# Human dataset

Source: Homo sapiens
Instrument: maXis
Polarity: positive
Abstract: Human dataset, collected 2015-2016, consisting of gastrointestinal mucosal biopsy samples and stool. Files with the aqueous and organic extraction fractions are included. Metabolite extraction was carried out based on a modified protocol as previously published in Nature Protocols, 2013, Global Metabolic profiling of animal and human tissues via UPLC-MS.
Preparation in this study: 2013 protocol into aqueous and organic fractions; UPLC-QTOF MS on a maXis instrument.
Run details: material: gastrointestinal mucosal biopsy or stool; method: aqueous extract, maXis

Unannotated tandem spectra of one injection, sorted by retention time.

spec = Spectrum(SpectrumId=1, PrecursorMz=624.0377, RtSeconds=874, mz_values=[289.9446, 331.9518, 393.9696, 413.9790, 415.9673, 455.9881, 475.9969, 477.9901, 540.0046, 541.0073, 558.0165, 622.0290, 624.0359], intensity_values=[0.03, 0.03, 0.05, 0.02, 0.02, 0.04, 0.03, 0.07, 0.12, 0.03, 0.06, 1.00, 0.04])

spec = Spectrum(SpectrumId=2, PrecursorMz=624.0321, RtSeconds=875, mz_values=[331.9561, 351.9644, 393.9692, 415.9719, 455.9898, 475.9962, 477.9888, 540.0029, 541.0119, 558.0158, 622.0291, 624.0312], intensity_values=[0.02, 0.03, 0.04, 0.02, 0.03, 0.04, 0.05, 0.17, 0.02, 0.04, 1.00, 0.03])

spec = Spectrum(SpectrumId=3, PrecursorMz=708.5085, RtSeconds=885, mz_values=[226.9459, 270.8719, 328.9665, 439.2037, 440.1989, 495.2653, 496.2722, 497.2607, 551.3259, 552.3364, 607.3887, 608.3958, 609.3876, 663.4581, 664.4546, 665.4535, 666.4288, 704.4676], intensity_values=[0.10, 0.10, 0.11, 0.20, 0.10, 0.75, 0.34, 0.17, 0.71, 0.52, 1.00, 0.27, 0.10, 0.76, 0.34, 0.17, 0.13, 0.10])

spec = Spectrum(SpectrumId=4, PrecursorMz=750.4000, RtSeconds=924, mz_values=[123.9421, 150.9232, 216.9224, 255.0469, 283.9682, 305.1806, 309.0276, 418.1117, 433.1140, 454.7457, 586.1954, 617.9940, 693.4185, 709.3768, 710.3969, 711.3870, 712.3801, 713.3821], intensity_values=[0.14, 0.13, 0.13, 0.13, 0.13, 0.14, 0.13, 0.12, 0.17, 0.12, 0.12, 0.17, 0.12, 1.00, 0.42, 0.38, 0.30, 0.12])

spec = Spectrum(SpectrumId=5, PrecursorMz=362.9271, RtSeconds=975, mz_values=[90.9767, 120.9558, 158.9635, 160.9628, 165.8781, 183.9014, 194.0314, 197.1292, 210.8794, 214.8698, 226.9511, 227.9610, 231.9902, 236.0119, 267.1900, 303.1469, 318.1309, 361.1463], intensity_values=[0.16, 0.08, 1.00, 0.07, 0.07, 0.07, 0.06, 0.06, 0.07, 0.07, 0.35, 0.13, 0.07, 0.07, 0.07, 0.06, 0.09, 0.08])

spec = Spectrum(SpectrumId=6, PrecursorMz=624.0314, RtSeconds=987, mz_values=[393.9703, 413.9749, 455.9865, 475.9912, 477.9880, 540.0054, 541.0109, 558.0156, 622.0286, 624.0311], intensity_values=[0.04, 0.02, 0.02, 0.03, 0.05, 0.13, 0.02, 0.04, 1.00, 0.02])

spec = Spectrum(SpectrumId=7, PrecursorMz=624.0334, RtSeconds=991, mz_values=[393.9704, 415.9719, 455.9877, 475.9916, 477.9876, 540.0057, 558.0168, 622.0291, 624.0319], intensity_values=[0.03, 0.03, 0.03, 0.03, 0.06, 0.14, 0.05, 1.00, 0.02])

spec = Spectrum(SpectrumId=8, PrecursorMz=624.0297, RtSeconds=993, mz_values=[393.9700, 455.9863, 475.9897, 477.9889, 540.0068, 558.0157, 622.0289, 624.0316], intensity_values=[0.03, 0.03, 0.03, 0.05, 0.11, 0.05, 1.00, 0.03])

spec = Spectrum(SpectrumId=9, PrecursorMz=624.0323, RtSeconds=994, mz_values=[393.9680, 415.9711, 455.9857, 475.9929, 477.9888, 540.0054, 541.0034, 558.0142, 622.0284, 624.0321], intensity_values=[0.03, 0.02, 0.03, 0.03, 0.05, 0.13, 0.02, 0.05, 1.00, 0.02])

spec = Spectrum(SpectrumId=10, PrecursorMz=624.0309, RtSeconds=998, mz_values=[393.9710, 415.9674, 455.9865, 475.9924, 477.9888, 540.0051, 541.0065, 558.0164, 622.0287, 624.0319], intensity_values=[0.03, 0.02, 0.03, 0.04, 0.06, 0.13, 0.02, 0.05, 1.00, 0.03])

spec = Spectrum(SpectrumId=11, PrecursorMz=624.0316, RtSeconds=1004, mz_values=[393.9702, 455.9856, 475.9925, 477.9873, 540.0045, 558.0145, 622.0286, 624.0310], intensity_values=[0.04, 0.03, 0.02, 0.05, 0.12, 0.04, 1.00, 0.03])

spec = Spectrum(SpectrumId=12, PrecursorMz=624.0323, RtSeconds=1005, mz_values=[393.9699, 455.9852, 475.9915, 477.9888, 540.0057, 558.0166, 622.0286, 624.0323], intensity_values=[0.02, 0.03, 0.03, 0.05, 0.13, 0.04, 1.00, 0.03])

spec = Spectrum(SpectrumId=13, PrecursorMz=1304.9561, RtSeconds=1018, mz_values=[564.0200, 570.9276, 621.9514, 622.0221, 667.5369, 677.9487, 683.9496, 684.9485, 685.9461, 700.2669, 701.9606, 702.9656, 703.9566, 711.9525, 713.9409, 1053.4032, 1182.3958, 1225.8264], intensity_values=[0.07, 0.07, 0.07, 0.21, 0.09, 0.07, 0.26, 0.14, 0.17, 0.08, 1.00, 0.20, 0.36, 0.36, 0.10, 0.13, 0.08, 0.10])

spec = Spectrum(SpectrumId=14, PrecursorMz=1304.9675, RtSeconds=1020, mz_values=[254.8902, 415.0352, 530.3186, 622.0340, 626.5060, 663.9218, 681.9478, 683.9470, 684.9485, 701.9594, 702.0479, 702.9580, 703.9589, 704.9714, 711.9542, 713.9480, 807.0758, 1304.9659], intensity_values=[0.11, 0.09, 0.09, 0.13, 0.11, 0.09, 0.13, 0.28, 0.09, 1.00, 0.09, 0.33, 0.70, 0.09, 0.51, 0.16, 0.12, 0.24])
